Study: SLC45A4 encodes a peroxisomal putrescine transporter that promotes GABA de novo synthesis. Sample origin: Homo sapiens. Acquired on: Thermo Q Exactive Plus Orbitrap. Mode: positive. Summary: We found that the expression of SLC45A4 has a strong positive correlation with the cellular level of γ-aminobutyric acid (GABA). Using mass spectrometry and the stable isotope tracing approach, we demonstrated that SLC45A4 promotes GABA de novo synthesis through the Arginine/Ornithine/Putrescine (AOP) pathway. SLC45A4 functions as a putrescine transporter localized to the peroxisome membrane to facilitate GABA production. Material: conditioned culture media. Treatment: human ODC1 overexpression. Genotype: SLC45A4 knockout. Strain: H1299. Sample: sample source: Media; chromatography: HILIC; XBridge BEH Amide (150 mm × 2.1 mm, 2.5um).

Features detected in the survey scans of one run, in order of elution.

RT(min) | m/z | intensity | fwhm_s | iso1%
15.84 | 197.122 | 6.9e4 | 172 | -
15.84 | 211.097 | 6.4e4 | 8 | -
15.84 | 241.031 | 5.5e4 | 27 | -
15.84 | 151.087 | 5.0e4 | 7 | -
15.84 | 179.118 | 4.2e4 | 4 | -
15.87 | 227.089 | 7.2e4 | 106 | -
15.87 | 365.106 | 4.7e4 | 14 | -
15.87 | 173.092 | 4.4e4 | 10 | -
15.88 | 139.075 | 4.3e4 | 4 | -
15.88 | 120.066 | 1.2e5 | 72 | -
15.88 | 198.062 | 4.9e4 | 5 | -
15.88 | 393.766 | 4.7e4 | 2 | -
15.88 | 200.989 | 4.5e4 | 3 | -
15.90 | 606.370 | 5.8e4 | 12 | -
15.90 | 86.061 | 1.6e5 | 149 | -
15.90 | 183.113 | 4.7e4 | 12 | -
15.91 | 158.056 | 5.1e4 | 18 | -
15.91 | 184.118 | 9.9e4 | 136 | -
15.91 | 106.050 | 7.2e4 | 60 | -
15.91 | 296.171 | 4.6e4 | 6 | -
15.92 | 211.096 | 7.8e4 | 6 | -
15.92 | 392.265 | 5.2e4 | 12 | -
15.92 | 504.302 | 4.4e4 | 3 | -
15.92 | 284.185 | 4.4e4 | 4 | -
15.93 | 145.061 | 7.2e4 | 80 | -
15.93 | 182.082 | 5.4e4 | 35 | -
15.93 | 201.124 | 5.2e4 | 63 | -
15.94 | 212.128 | 6.1e4 | 32 | -
15.94 | 207.159 | 4.7e4 | 6 | -
15.94 | 214.180 | 4.5e4 | 5 | -
15.95 | 170.137 | 4.6e4 | 15 | -
15.95 | 236.149 | 4.4e4 | 10 | -
15.95 | 262.907 | 8.2e4 | 52 | -
15.95 | 110.072 | 5.5e4 | 57 | -
15.95 | 158.922 | 5.4e4 | 68 | -
15.95 | 154.123 | 5.2e4 | 12 | -
15.95 | 473.302 | 5.2e4 | 7 | -
15.95 | 178.072 | 4.4e4 | 5 | -
15.96 | 130.050 | 9.6e4 | 86 | -
15.96 | 272.259 | 4.4e4 | 8 | -
15.97 | 169.002 | 4.4e4 | 11 | -
15.98 | 148.061 | 5.0e4 | 30 | -
15.98 | 228.123 | 9.0e4 | 84 | -
15.98 | 88.040 | 9.0e4 | 175 | -
15.98 | 211.096 | 7.4e4 | 2 | -
15.98 | 429.275 | 5.5e4 | 20 | -
15.98 | 191.092 | 4.5e4 | 6 | -
15.99 | 247.034 | 4.5e4 | 2 | -
15.99 | 76.076 | 4.3e4 | 3 | -
16.00 | 167.107 | 6.9e4 | 156 | -
16.00 | 184.097 | 5.5e4 | 22 | -
16.01 | 146.081 | 1.2e5 | 130 | -
16.01 | 183.102 | 1.2e5 | 152 | -
16.01 | 209.129 | 9.5e4 | 283 | -
16.01 | 250.058 | 5.4e4 | 38 | -
16.01 | 503.330 | 5.1e4 | 32 | -
16.01 | 254.160 | 1.8e5 | 359 | -
16.01 | 222.062 | 9.8e4 | 72 | -
16.01 | 218.139 | 5.2e4 | 81 | -
16.01 | 222.149 | 4.6e4 | 34 | -
16.01 | 75.101 | 4.5e4 | 14 | -
16.01 | 190.108 | 4.5e4 | 4 | -
16.02 | 161.081 | 7.8e4 | 233 | -
16.02 | 143.082 | 5.6e4 | 60 | -
16.02 | 216.160 | 4.9e4 | 27 | -
16.02 | 437.793 | 4.8e4 | 19 | -
16.03 | 150.076 | 7.0e4 | 149 | -
16.03 | 197.128 | 5.4e4 | 103 | -
16.03 | 181.134 | 5.0e4 | 6 | -
16.03 | 111.067 | 5.0e4 | 5 | -
16.03 | 258.170 | 4.5e4 | 4 | -
16.03 | 395.239 | 4.4e4 | 6 | -
16.04 | 179.118 | 4.3e4 | 10 | -
16.04 | 179.128 | 5.7e4 | 113 | -
16.04 | 173.081 | 4.6e4 | 5 | -
16.04 | 191.092 | 4.2e4 | 3 | -
16.05 | 175.108 | 8.6e4 | 139 | -
16.05 | 451.289 | 5.7e4 | 47 | -
16.05 | 128.107 | 4.6e4 | 5 | -
16.05 | 343.647 | 5.2e4 | 5 | -
16.05 | 415.780 | 5.0e4 | 11 | -
16.06 | 244.191 | 1.7e5 | 212 | -
16.06 | 404.250 | 9.3e4 | 158 | -
16.06 | 371.252 | 7.1e4 | 35 | -
16.06 | 300.892 | 6.2e4 | 66 | -
16.06 | 302.196 | 5.6e4 | 109 | -
16.06 | 139.076 | 4.5e4 | 10 | -
16.06 | 239.164 | 4.4e4 | 23 | -
16.06 | 236.149 | 4.3e4 | 4 | -
16.07 | 146.980 | 2.4e5 | 183 | -
16.07 | 322.186 | 1.7e5 | 145 | -
16.07 | 305.159 | 1.4e5 | 145 | -
16.07 | 240.108 | 4.8e4 | 23 | -
16.07 | 186.149 | 4.3e4 | 28 | -
16.07 | 153.077 | 4.3e4 | 4 | -
16.07 | 211.097 | 7.4e4 | 6 | -
16.09 | 150.113 | 4.6e4 | 29 | -
16.10 | 73.029 | 6.9e4 | 595 | -
16.10 | 98.072 | 4.4e4 | 6 | -
16.10 | 135.102 | 5.7e4 | 147 | -
16.10 | 154.086 | 5.5e4 | 102 | -
16.11 | 255.120 | 4.5e4 | 3 | -
16.11 | 213.149 | 4.4e4 | 2 | -
16.12 | 473.302 | 4.6e4 | 2 | -
16.13 | 288.254 | 4.7e4 | 17 | -
16.13 | 246.170 | 4.5e4 | 19 | -
16.14 | 115.062 | 4.6e4 | 22 | -
16.14 | 203.934 | 4.3e4 | 2 | -
16.15 | 128.071 | 9.4e4 | 160 | -
16.15 | 262.165 | 6.7e4 | 159 | -
16.15 | 429.275 | 5.7e4 | 23 | -
16.15 | 261.131 | 5.2e4 | 4 | -
16.15 | 446.260 | 4.7e4 | 13 | -
16.15 | 134.118 | 4.3e4 | 2 | -
16.17 | 240.884 | 4.5e4 | 3 | -
16.17 | 252.189 | 4.5e4 | 7 | -
16.18 | 220.926 | 1.5e5 | 128 | -
16.18 | 211.097 | 7.5e4 | 13 | -
16.19 | 267.180 | 1.3e5 | 185 | -
16.19 | 341.252 | 6.5e4 | 137 | -
16.19 | 407.262 | 4.8e4 | 8 | -
16.19 | 325.212 | 4.4e4 | 3 | -
16.20 | 171.102 | 7.8e4 | 137 | -
16.20 | 284.186 | 4.7e4 | 8 | -
16.20 | 205.143 | 5.8e4 | 192 | -
16.20 | 392.265 | 4.6e4 | 14 | -
16.20 | 395.239 | 4.5e4 | 11 | -
16.20 | 473.301 | 4.2e4 | 2 | -
16.21 | 153.091 | 6.7e4 | 158 | -
16.21 | 302.269 | 6.0e4 | 73 | -
16.21 | 236.149 | 4.4e4 | 11 | -
16.21 | 142.086 | 5.6e4 | 141 | -
16.21 | 393.766 | 4.3e4 | 3 | -
16.22 | 186.953 | 7.6e4 | 173 | -
16.22 | 181.134 | 4.9e4 | 8 | -
16.23 | 242.175 | 1.2e5 | 180 | -
16.23 | 237.134 | 6.7e4 | 165 | -
16.23 | 207.159 | 4.3e4 | 26 | -
16.24 | 213.153 | 6.3e4 | 303 | -
16.24 | 193.119 | 6.2e4 | 131 | -
16.24 | 199.046 | 5.7e4 | 91 | -
16.24 | 326.196 | 4.7e4 | 13 | -
16.24 | 180.160 | 4.5e4 | 20 | -
16.24 | 220.118 | 6.2e4 | 348 | -
16.27 | 173.081 | 4.3e4 | 14 | -
16.27 | 109.102 | 5.1e4 | 86 | -
16.27 | 214.180 | 4.5e4 | 18 | -
16.28 | 173.129 | 4.3e4 | 6 | -
16.28 | 473.301 | 4.4e4 | 3 | -
16.28 | 241.031 | 4.3e4 | 5 | -
16.29 | 169.002 | 5.2e4 | 51 | -
16.29 | 191.092 | 4.2e4 | 5 | -
16.30 | 114.055 | 4.6e4 | 24 | -
16.31 | 97.065 | 6.3e4 | 162 | -
16.31 | 160.062 | 5.5e4 | 92 | -
16.32 | 437.793 | 5.0e4 | 2 | -
16.33 | 181.134 | 4.9e4 | 5 | -
16.33 | 407.262 | 4.8e4 | 6 | -
16.33 | 131.086 | 1.2e5 | 351 | -
16.34 | 180.982 | 4.5e4 | 5 | -
16.34 | 134.056 | 4.3e4 | 2 | -
16.35 | 278.212 | 4.8e4 | 33 | -
16.35 | 198.185 | 4.5e4 | 21 | -
16.36 | 179.118 | 4.6e4 | 18 | -
16.36 | 206.103 | 4.2e4 | 18 | -
16.37 | 95.086 | 5.6e4 | 87 | -
16.37 | 236.149 | 4.3e4 | 10 | -
16.37 | 98.072 | 4.3e4 | 17 | -
16.37 | 223.154 | 1.5e5 | 325 | -
16.37 | 389.258 | 8.3e4 | 178 | -
16.37 | 185.118 | 6.4e4 | 140 | -
16.37 | 446.260 | 4.7e4 | 2 | -
16.37 | 228.159 | 4.3e4 | 5 | -
16.37 | 400.254 | 4.3e4 | 4 | -
16.38 | 234.134 | 1.9e5 | 173 | -
16.38 | 345.232 | 1.1e5 | 343 | -
16.38 | 255.207 | 5.2e4 | 11 | -
16.38 | 414.270 | 5.2e4 | 45 | -
16.38 | 606.370 | 5.1e4 | 14 | -
16.38 | 288.254 | 4.7e4 | 14 | -
16.38 | 247.034 | 4.3e4 | 6 | -
16.39 | 166.086 | 1.3e5 | 616 | -
16.39 | 228.144 | 1.3e5 | 176 | -
16.39 | 328.145 | 7.8e4 | 126 | -
16.39 | 166.052 | 4.3e4 | 12 | -
16.39 | 239.164 | 4.3e4 | 5 | -
16.40 | 131.045 | 1.4e5 | 96 | -
16.40 | 101.035 | 9.1e4 | 124 | -
16.40 | 168.102 | 9.1e4 | 537 | -
16.40 | 210.113 | 7.4e4 | 157 | -
16.40 | 184.097 | 5.7e4 | 66 | -
16.40 | 183.113 | 4.6e4 | 20 | -
16.40 | 182.082 | 4.5e4 | 26 | -
16.40 | 376.211 | 4.4e4 | 4 | -
16.40 | 210.930 | 4.4e4 | 3 | -
16.40 | 238.092 | 4.3e4 | 5 | -
16.42 | 150.113 | 5.4e4 | 11 | -
16.43 | 240.108 | 4.9e4 | 12 | -
16.43 | 111.081 | 8.7e4 | 137 | -
16.43 | 344.207 | 6.7e4 | 86 | -
